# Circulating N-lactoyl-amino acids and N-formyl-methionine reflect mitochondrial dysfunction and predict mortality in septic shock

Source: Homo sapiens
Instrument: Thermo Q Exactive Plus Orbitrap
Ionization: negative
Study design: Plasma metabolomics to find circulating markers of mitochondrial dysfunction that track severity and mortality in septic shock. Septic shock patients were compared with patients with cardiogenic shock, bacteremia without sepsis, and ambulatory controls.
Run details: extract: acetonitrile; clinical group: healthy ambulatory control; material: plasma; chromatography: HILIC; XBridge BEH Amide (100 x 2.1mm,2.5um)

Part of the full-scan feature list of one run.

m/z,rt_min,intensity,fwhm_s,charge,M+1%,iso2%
92.925,3.23,7.4e4,13,-,-,-
346.728,3.23,7.2e4,9,-,-,-
144.045,3.23,7.2e4,11,-,-,-
277.033,3.23,7.1e4,8,-,-,-
400.692,3.23,6.8e4,12,-,-,-
231.028,3.23,6.3e4,12,-,-,-
277.096,3.23,6.3e4,11,-,-,-
258.992,3.23,5.9e4,11,-,-,-
214.837,3.23,5.8e4,9,-,-,-
327.067,3.23,5.3e4,9,-,-,-
217.012,3.23,5.2e4,14,-,-,-
294.179,3.23,5.0e4,11,-,-,-
162.866,3.23,4.8e4,8,-,-,-
130.996,3.23,4.2e4,6,-,-,-
305.035,3.23,4.0e4,10,-,-,-
177.023,3.24,5.2e5,12,1,14,-
162.839,3.24,3.4e5,23,-,-,-
217.027,3.24,3.3e5,11,-,-,-
99.009,3.24,3.2e5,15,-,-,-
160.842,3.24,3.1e5,44,-,-,-
113.049,3.24,3.1e5,9,-,-,-
383.013,3.24,2.4e5,8,-,-,-
261.088,3.24,2.2e5,7,-,-,-
190.054,3.24,2.1e5,12,-,-,-
293.998,3.24,2.0e5,9,-,-,-
179.048,3.24,2.0e5,8,-,-,-
267.109,3.24,1.9e5,9,-,-,-
272.796,3.24,1.8e5,11,-,-,-
195.103,3.24,1.7e5,12,-,-,-
275.037,3.24,1.4e5,12,-,-,-
278.881,3.24,1.4e5,5,-,-,-
257.078,3.24,1.3e5,9,-,-,-
166.860,3.24,1.2e5,11,-,-,-
166.984,3.24,1.2e5,13,-,-,-
486.281,3.24,1.1e5,11,-,-,-
159.030,3.24,9.5e4,26,-,-,-
433.236,3.24,9.5e4,11,-,-,-
279.191,3.24,9.4e4,9,-,-,-
77.040,3.24,8.8e4,8,-,-,-
220.062,3.24,7.4e4,9,-,-,-
257.043,3.24,7.3e4,8,-,-,-
382.722,3.24,7.2e4,9,-,-,-
211.098,3.24,7.2e4,11,-,-,-
342.078,3.24,7.2e4,12,-,-,-
404.686,3.24,6.8e4,12,-,-,-
257.176,3.24,5.8e4,7,-,-,-
87.020,3.24,5.5e4,47,-,-,-
273.038,3.24,5.3e4,8,-,-,-
462.645,3.24,5.3e4,9,-,-,-
221.970,3.24,5.3e4,8,-,-,-
458.651,3.24,5.0e4,8,-,-,-
578.563,3.24,4.9e4,7,-,-,-
159.939,3.24,4.6e4,12,-,-,-
309.102,3.24,4.0e4,9,-,-,-
198.840,3.24,3.6e4,11,-,-,-
202.961,3.24,3.6e4,13,-,-,-
130.041,3.24,3.6e4,40,-,-,-
245.061,3.26,5.3e5,8,-,-,-
176.039,3.26,4.3e5,11,-,-,-
71.014,3.26,3.0e5,17,-,-,-
219.037,3.26,2.8e5,9,-,-,-
158.939,3.26,2.8e5,14,-,-,-
132.900,3.26,2.0e5,15,-,-,-
149.025,3.26,1.4e5,8,-,-,-
443.257,3.26,1.0e5,12,-,-,-
219.024,3.26,1.0e5,8,-,-,-
261.008,3.26,9.0e4,13,-,-,-
182.032,3.26,8.7e4,14,-,-,-
90.010,3.26,8.6e4,27,-,-,-
173.057,3.26,8.1e4,12,-,-,-
385.010,3.26,8.0e4,8,-,-,-
485.287,3.26,7.2e4,9,-,-,-
249.088,3.26,6.7e4,12,-,-,-
243.027,3.26,6.5e4,8,-,-,-
112.896,3.26,6.5e4,15,-,-,-
200.986,3.26,6.2e4,15,-,-,-
477.186,3.26,6.2e4,11,-,-,-
127.897,3.26,5.9e4,13,-,-,-
502.633,3.26,5.9e4,11,-,-,-
138.890,3.26,4.9e4,12,-,-,-
110.036,3.26,4.7e4,29,-,-,-
151.022,3.26,4.5e4,6,-,-,-
518.606,3.26,4.1e4,8,-,-,-
504.630,3.26,4.0e4,9,-,-,-
107.025,3.26,3.6e4,17,-,-,-
94.030,3.26,3.6e4,18,-,-,-
199.011,3.26,3.5e4,17,-,-,-
251.004,3.26,3.3e4,14,-,-,-
181.000,3.28,7.3e5,12,1,7,-
166.835,3.28,5.4e5,17,-,-,-
220.971,3.28,4.1e5,14,-,-,-
132.868,3.28,3.9e5,48,-,-,-
161.009,3.28,3.7e5,17,-,-,-
265.061,3.28,3.3e5,11,-,-,-
180.067,3.28,1.7e5,9,-,-,-
271.041,3.28,1.5e5,9,-,-,-
182.082,3.28,1.2e5,9,-,-,-
313.120,3.28,1.1e5,13,-,-,-
175.001,3.28,1.0e5,8,-,-,-
184.005,3.28,1.0e5,8,-,-,-
250.982,3.28,8.6e4,11,-,-,-
199.002,3.28,8.1e4,9,-,-,-
292.071,3.28,7.9e4,8,-,-,-
159.845,3.28,7.4e4,14,-,-,-
262.060,3.28,7.4e4,11,-,-,-
111.009,3.28,7.0e4,14,-,-,-
294.032,3.28,6.9e4,6,-,-,-
186.002,3.28,6.9e4,8,-,-,-
119.050,3.28,6.8e4,12,-,-,-
316.045,3.28,6.1e4,6,-,-,-
221.053,3.28,6.0e4,11,-,-,-
241.030,3.28,5.5e4,11,-,-,-
243.046,3.28,5.5e4,12,-,-,-
175.098,3.28,5.2e4,7,-,-,-
279.087,3.28,4.8e4,7,-,-,-
165.838,3.28,4.1e4,10,-,-,-
208.935,3.30,7.3e5,14,-,-,-
210.932,3.30,2.8e5,14,-,-,-
168.832,3.30,2.5e5,15,-,-,-
276.978,3.30,2.4e5,12,-,-,-
200.034,3.30,1.1e5,7,-,-,-
278.975,3.30,1.0e5,15,-,-,-
112.055,3.30,1.0e5,11,-,-,-
197.046,3.30,8.0e4,14,-,-,-
188.093,3.30,7.7e4,13,-,-,-
135.045,3.30,7.4e4,13,-,-,-
255.114,3.30,4.7e4,17,-,-,-
283.109,3.30,4.4e4,8,-,-,-
172.098,3.30,4.0e4,9,-,-,-
330.919,3.32,6.4e5,15,1,22,40
164.058,3.32,3.6e5,8,-,-,-
312.909,3.32,2.9e5,13,1,29,47
254.939,3.32,2.3e5,27,-,-,-
134.865,3.32,2.0e5,42,-,-,-
329.923,3.32,1.4e5,12,-,-,-
277.090,3.32,1.2e5,8,-,-,-
214.997,3.32,9.1e4,17,-,-,-
209.934,3.32,7.4e4,14,-,-,-
275.982,3.32,4.6e4,12,-,-,-
944.509,3.32,3.8e4,10,-,-,-
92.931,3.34,1.2e5,10,-,-,-
136.863,3.34,9.6e4,44,-,-,-
528.264,3.34,7.4e4,12,-,-,-
346.092,3.34,4.9e4,7,-,-,-
367.055,3.34,3.3e4,10,-,-,-
94.929,3.34,3.0e4,20,-,-,-
255.938,3.34,2.4e4,6,-,-,-
216.993,3.36,2.6e4,11,-,-,-
258.921,3.38,2.8e5,26,-,-,-
276.932,3.38,1.2e5,25,-,-,-
259.921,3.38,5.0e4,30,-,-,-
310.116,3.38,4.0e4,9,-,-,-
260.918,3.38,3.4e4,21,-,-,-
275.935,3.38,3.1e4,19,-,-,-
277.932,3.38,2.6e4,20,-,-,-
157.037,3.40,7.1e5,5,1,6,-
245.078,3.40,1.5e5,9,-,-,-
253.019,3.40,6.7e4,16,-,-,-
187.019,3.40,6.1e4,17,-,-,-
257.925,3.40,6.1e4,42,-,-,-
286.912,3.40,3.3e4,19,-,-,-
336.899,3.40,2.7e4,21,-,-,-
264.130,3.40,2.7e4,11,-,-,-
385.029,3.40,2.6e4,5,-,-,-
185.022,3.42,1.8e5,15,-,-,-
162.042,3.42,4.1e4,11,-,-,-
158.119,3.44,1.7e5,9,1,10,-
114.031,3.44,9.4e4,10,-,-,-
193.013,3.44,5.6e4,10,-,-,-
583.257,3.44,3.8e4,10,-,-,-
248.024,3.44,2.3e4,6,-,-,-
305.055,3.47,3.9e5,10,1,13,34
97.005,3.47,4.3e4,11,-,-,-
125.900,3.49,6.0e4,10,-,-,-
293.055,3.49,2.5e4,6,-,-,-
232.925,3.51,4.9e4,22,-,-,-
497.659,3.51,3.1e4,19,-,-,-
257.078,3.51,2.4e4,8,-,-,-
619.289,3.53,5.6e5,5,1,28,-
77.016,3.53,1.8e5,6,-,-,-
215.015,3.53,1.7e5,10,-,-,-
621.305,3.53,8.3e4,5,-,-,-
599.321,3.53,5.9e4,6,-,-,-
332.077,3.53,3.0e4,9,-,-,-
597.305,3.55,1.3e5,6,-,-,-
217.012,3.55,7.1e4,10,-,-,-
581.241,3.55,6.9e4,6,-,-,-
595.289,3.57,2.4e5,5,1,26,-
696.664,3.57,3.0e4,20,-,-,-
253.218,3.59,6.0e4,24,-,-,-
180.053,3.59,5.0e4,9,-,-,-
195.114,3.59,3.5e4,6,-,-,-
183.052,3.61,1.8e5,11,-,-,-
262.620,3.61,1.2e5,6,-,-,-
329.483,3.61,5.3e4,19,-,-,-
526.248,3.61,3.5e4,8,-,-,-
293.066,3.61,2.4e4,5,-,-,-
156.103,3.61,2.4e4,8,-,-,-
263.628,3.63,7.6e5,6,2,26,-
528.264,3.63,5.5e5,6,1,27,-
243.135,3.63,2.8e5,6,1,10,-
99.926,3.63,9.8e4,25,-,-,-
104.027,3.63,6.8e4,6,-,-,-
282.991,3.63,5.5e4,7,-,-,-
500.322,3.63,2.6e4,19,-,-,-
267.035,3.63,2.5e4,8,-,-,-
139.985,3.66,4.8e5,10,-,-,-
197.958,3.66,2.6e5,26,-,-,-
241.120,3.66,2.2e5,9,-,-,-
199.954,3.66,1.4e5,26,-,-,-
217.062,3.66,1.1e5,6,-,-,-
242.961,3.66,9.5e4,14,-,-,-
838.006,3.66,8.0e4,19,1,47,-
695.333,3.66,6.0e4,13,-,-,-
280.993,3.66,6.0e4,10,-,-,-
318.968,3.66,4.3e4,6,-,-,-
167.035,3.66,4.2e4,11,-,-,-
179.057,3.66,3.9e4,11,-,-,-
164.984,3.66,3.3e4,21,-,-,-
943.013,3.66,3.0e4,9,-,-,-
327.486,3.66,2.4e4,13,-,-,-
244.041,3.66,2.3e4,5,-,-,-
299.081,3.68,4.7e5,5,-,-,-
195.976,3.68,2.8e5,24,-,-,-
197.973,3.68,1.5e5,27,-,-,-
264.101,3.68,1.4e5,5,-,-,-
301.077,3.68,1.2e5,5,-,-,-
106.923,3.68,9.3e4,19,-,-,-
200.951,3.68,8.1e4,27,-,-,-
233.045,3.68,7.1e4,14,-,-,-
302.928,3.68,6.5e4,26,-,-,-
125.001,3.68,6.3e4,10,-,-,-
138.988,3.68,6.1e4,21,-,-,-
836.674,3.68,4.8e4,10,-,-,-
694.667,3.68,4.5e4,11,-,-,-
695.999,3.68,4.5e4,16,-,-,-
127.943,3.68,4.4e4,18,-,-,-
297.244,3.68,4.2e4,19,-,-,-
199.970,3.68,3.9e4,19,-,-,-
499.656,3.68,3.9e4,19,-,-,-
301.983,3.68,3.8e4,13,-,-,-
198.065,3.68,3.7e4,6,-,-,-
159.103,3.68,3.6e4,21,-,-,-
692.670,3.68,3.3e4,6,-,-,-
357.981,3.68,3.2e4,7,-,-,-
462.990,3.68,3.0e4,14,-,-,-
496.993,3.68,2.9e4,11,-,-,-
301.932,3.68,2.6e4,14,-,-,-
145.062,3.70,6.9e5,6,-,-,-
140.976,3.70,5.3e5,27,1,10,95
150.056,3.70,3.9e5,5,-,-,-
87.973,3.70,3.8e5,27,-,-,-
89.970,3.70,2.7e5,27,-,-,-
230.023,3.70,2.7e5,9,-,-,-
74.940,3.70,2.1e5,27,-,-,-
144.970,3.70,1.7e5,24,-,-,-
123.949,3.70,1.4e5,21,-,-,-
125.946,3.70,1.4e5,19,-,-,-
127.051,3.70,1.1e5,6,-,-,-
123.048,3.70,9.8e4,12,-,-,-
168.030,3.70,9.5e4,7,-,-,-
288.779,3.70,9.4e4,16,-,-,-
108.920,3.70,8.7e4,21,-,-,-
232.020,3.70,7.7e4,9,-,-,-
242.997,3.70,6.9e4,5,-,-,-
330.481,3.70,5.7e4,16,-,-,-
291.210,3.70,5.0e4,11,-,-,-
91.967,3.70,4.7e4,21,-,-,-
248.980,3.70,4.5e4,12,-,-,-
303.980,3.70,3.8e4,11,-,-,-
944.011,3.70,3.7e4,14,-,-,-
152.035,3.70,2.6e4,15,-,-,-
283.082,3.72,7.2e5,5,1,15,-
112.999,3.72,7.2e5,10,1,9,13
131.035,3.72,6.9e5,11,-,-,-
144.067,3.72,6.0e5,6,-,-,-
112.986,3.72,5.5e5,10,-,-,-
245.013,3.72,4.4e5,5,-,-,-
145.051,3.72,4.4e5,10,-,-,-
119.045,3.72,3.8e5,12,-,-,-
105.019,3.72,3.7e5,11,-,-,-
166.018,3.72,3.7e5,6,-,-,-
158.082,3.72,3.4e5,9,-,-,-
173.082,3.72,3.1e5,9,-,-,-
159.066,3.72,2.9e5,10,-,-,-
126.031,3.72,2.8e5,12,-,-,-
187.098,3.72,2.7e5,11,-,-,-
108.030,3.72,2.6e5,9,-,-,-
130.051,3.72,2.5e5,15,-,-,-
127.015,3.72,2.1e5,19,-,-,-
261.008,3.72,2.0e5,6,-,-,-
112.015,3.72,2.0e5,12,-,-,-
222.077,3.72,1.9e5,4,-,-,-
233.103,3.72,1.7e5,6,-,-,-
481.245,3.72,1.5e5,6,-,-,-
217.036,3.72,1.5e5,5,-,-,-
196.029,3.72,1.4e5,6,-,-,-
393.156,3.72,1.4e5,4,-,-,-
120.049,3.72,1.2e5,10,-,-,-
114.056,3.72,1.2e5,10,-,-,-
257.176,3.72,1.1e5,6,-,-,-
121.033,3.72,1.1e5,7,-,-,-
157.062,3.72,1.1e5,11,-,-,-
91.051,3.72,1.1e5,17,-,-,-
156.030,3.72,1.1e5,9,-,-,-
143.035,3.72,1.0e5,12,-,-,-
156.067,3.72,8.8e4,19,-,-,-
123.056,3.72,8.0e4,5,-,-,-
157.051,3.72,8.0e4,16,-,-,-
201.113,3.72,6.8e4,11,-,-,-
121.044,3.72,6.3e4,11,-,-,-
133.061,3.72,6.3e4,12,-,-,-
693.336,3.72,5.4e4,10,-,-,-
837.340,3.72,4.9e4,11,-,-,-
140.047,3.72,4.7e4,33,-,-,-
132.030,3.72,4.5e4,17,-,-,-
840.004,3.72,4.5e4,11,-,-,-
139.051,3.72,4.4e4,25,-,-,-
126.056,3.72,4.3e4,15,-,-,-
140.035,3.72,4.2e4,22,-,-,-
218.941,3.72,4.2e4,21,-,-,-
138.031,3.72,4.1e4,15,-,-,-
152.047,3.72,3.1e4,11,-,-,-
88.004,3.74,7.7e5,12,1,6,9
129.056,3.74,7.7e5,22,1,7,-
300.040,3.74,6.9e5,5,-,-,-
126.987,3.74,6.4e5,5,-,-,-
167.046,3.74,4.3e5,5,-,-,-
129.036,3.74,4.3e5,5,-,-,-
74.025,3.74,4.2e5,16,-,-,-
251.021,3.74,4.0e5,5,-,-,-
283.264,3.74,3.8e5,17,1,23,-
207.014,3.74,3.6e5,12,-,-,-
255.160,3.74,3.3e5,5,-,-,-
132.055,3.74,3.2e5,5,-,-,-
279.233,3.74,3.2e5,17,1,22,-
94.981,3.74,2.9e5,5,-,-,-
254.040,3.74,2.7e5,5,-,-,-
210.033,3.74,2.7e5,5,-,-,-
281.249,3.74,2.5e5,17,1,22,-
186.114,3.74,2.4e5,7,-,-,-
145.014,3.74,2.3e5,24,-,-,-
79.957,3.74,2.2e5,5,-,-,-
228.043,3.74,2.2e5,4,-,-,-
147.066,3.74,2.1e5,5,-,-,-
249.061,3.74,1.8e5,15,-,-,-
144.030,3.74,1.7e5,6,-,-,-
250.025,3.74,1.6e5,5,-,-,-
189.004,3.74,1.6e5,7,-,-,-
284.991,3.74,1.5e5,5,-,-,-
112.040,3.74,1.5e5,17,-,-,-
92.975,3.74,1.3e5,26,-,-,-
137.024,3.74,1.3e5,16,-,-,-
252.080,3.74,1.2e5,4,-,-,-
253.083,3.74,1.2e5,5,-,-,-
188.093,3.74,1.1e5,5,-,-,-
288.010,3.74,1.1e5,5,-,-,-
126.996,3.74,1.0e5,6,-,-,-
332.017,3.74,1.0e5,7,-,-,-
143.071,3.74,1.0e5,35,-,-,-
137.036,3.74,8.4e4,30,-,-,-
171.066,3.74,8.2e4,15,-,-,-
123.020,3.74,8.0e4,16,-,-,-
110.025,3.74,7.9e4,36,-,-,-
269.212,3.74,7.7e4,22,-,-,-
171.103,3.74,7.4e4,36,-,-,-
340.076,3.74,7.3e4,4,-,-,-
185.082,3.74,6.5e4,17,-,-,-
99.046,3.74,6.4e4,10,-,-,-
170.046,3.74,6.1e4,10,-,-,-
159.030,3.74,6.0e4,16,-,-,-
201.034,3.74,5.8e4,12,-,-,-
241.217,3.74,5.7e4,26,-,-,-
138.020,3.74,5.6e4,17,-,-,-
143.046,3.74,4.7e4,9,-,-,-
303.233,3.74,4.7e4,19,-,-,-
509.239,3.74,4.2e4,7,-,-,-
165.042,3.74,3.9e4,10,-,-,-
269.249,3.74,3.6e4,15,-,-,-
154.026,3.74,3.4e4,11,-,-,-
185.118,3.74,3.1e4,20,-,-,-
115.040,3.76,5.3e5,16,1,6,19
328.998,3.76,1.6e5,10,-,-,-
195.033,3.76,1.2e5,6,-,-,-
158.046,3.76,1.1e5,6,-,-,-
190.018,3.76,8.9e4,5,-,-,-
356.916,3.76,8.1e4,29,-,-,-
328.002,3.76,7.6e4,9,-,-,-
126.020,3.76,4.4e4,30,-,-,-
94.972,3.76,4.3e4,30,-,-,-
169.087,3.76,3.1e4,15,-,-,-
312.909,3.78,2.4e5,9,-,-,-
230.997,3.78,1.8e5,5,-,-,-
100.004,3.78,1.7e5,16,-,-,-
278.938,3.78,1.2e5,24,-,-,-
253.145,3.78,1.2e5,7,-,-,-
240.981,3.78,1.0e5,5,-,-,-
479.229,3.78,1.0e5,6,-,-,-
128.047,3.78,9.7e4,7,-,-,-
125.900,3.78,9.4e4,15,-,-,-
